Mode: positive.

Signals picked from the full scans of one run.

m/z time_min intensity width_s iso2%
614.553 15.91 4.8e1 6 -
508.479 15.91 3.4e1 9 -
651.645 15.91 3.4e1 5 -
561.518 15.91 2.9e1 5 -
699.625 15.91 2.4e1 3 -
543.475 15.91 1.5e1 3 -
752.695 15.91 1.2e1 5 -
715.661 15.91 1.1e1 3 -
607.586 15.92 5.3e1 3 -
575.527 15.92 3.6e1 7 -
487.381 15.92 1.9e1 5 -
465.406 15.92 1.1e1 5 -
638.650 15.93 5.2e1 7 -
617.564 15.93 4.6e1 4 -
555.562 15.93 3.3e1 3 -
689.669 15.93 2.9e1 10 -
722.740 15.93 1.8e1 4 -
546.502 15.94 4.3e1 15 -
600.544 15.94 3.8e1 6 -
647.624 15.94 3.6e1 7 -
572.505 15.94 3.0e1 4 -
535.488 15.94 2.5e1 6 -
530.468 15.94 2.4e1 4 -
669.593 15.94 2.3e1 6 -
599.504 15.94 2.3e1 6 -
719.701 15.94 1.8e1 3 -
721.722 15.94 1.6e1 7 -
102.129 15.94 1.5e1 17 -
548.510 15.95 5.6e1 11 -
586.523 15.95 4.0e1 4 -
657.596 15.95 2.7e1 9 -
573.501 15.95 2.5e1 6 -
611.465 15.95 2.5e1 4 -
927.234 15.95 2.2e1 7 -
514.530 15.95 1.9e1 9 -
100.958 15.95 9.1e0 4 -
124.086 15.95 8.0e0 4 -
642.596 15.96 4.5e1 7 -
553.545 15.96 4.3e1 7 -
754.678 15.96 1.2e1 4 -
662.648 15.97 5.5e1 14 -
677.668 15.97 2.7e1 5 -
557.462 15.97 1.8e1 4 -
507.463 15.97 1.8e1 6 -
341.254 15.97 1.4e1 2 -
676.655 15.97 6.1e1 18 -
635.619 15.97 4.1e1 6 -
413.282 15.97 2.3e1 4 -
624.623 15.98 6.1e1 7 -
664.665 15.98 4.9e1 21 -
702.686 15.98 3.9e1 4 -
629.574 15.98 3.0e1 8 -
685.620 15.98 2.4e1 4 -
744.729 15.98 1.8e1 5 -
701.657 15.98 1.7e1 4 -
105.954 15.98 1.5e1 9 -
524.508 15.99 6.0e1 8 -
140.995 15.99 4.5e1 5 -
506.476 15.99 2.8e1 4 -
527.537 15.99 2.2e1 4 -
738.734 15.99 1.5e1 4 -
577.378 15.99 8.1e0 4 -
567.563 16.00 5.3e1 11 -
565.547 16.00 4.4e1 9 -
146.979 16.00 3.7e1 7 -
482.455 16.00 3.2e1 10 -
385.274 16.00 2.2e1 5 -
142.987 16.00 1.9e1 5 -
574.527 16.01 5.0e1 25 -
520.472 16.01 4.0e1 4 -
633.419 16.01 3.4e1 3 -
484.489 16.01 2.4e1 4 -
595.594 16.02 4.2e1 11 -
625.627 16.02 2.9e1 4 -
498.498 16.02 2.7e1 7 -
494.466 16.02 2.7e1 3 -
480.449 16.02 2.6e1 10 -
186.979 16.02 2.2e1 9 -
707.715 16.02 1.7e1 6 -
114.015 16.02 1.5e1 9 -
581.584 16.02 5.1e1 7 -
512.514 16.02 4.1e1 9 -
635.628 16.02 3.8e1 4 -
692.700 16.02 3.4e1 5 -
533.477 16.02 2.2e1 5 -
630.584 16.03 6.1e1 4 -
646.618 16.03 5.5e1 6 -
609.596 16.03 5.1e1 3 -
543.456 16.03 1.8e1 5 -
528.561 16.03 1.6e1 5 -
536.513 16.04 6.2e1 3 -
569.578 16.04 2.9e1 5 -
293.291 16.04 2.6e1 5 -
532.480 16.04 2.6e1 7 -
624.634 16.05 5.7e1 4 -
660.639 16.05 5.5e1 9 -
603.558 16.05 4.2e1 12 -
555.570 16.05 3.2e1 5 -
615.560 16.05 3.1e1 4 -
466.422 16.05 2.3e1 10 -
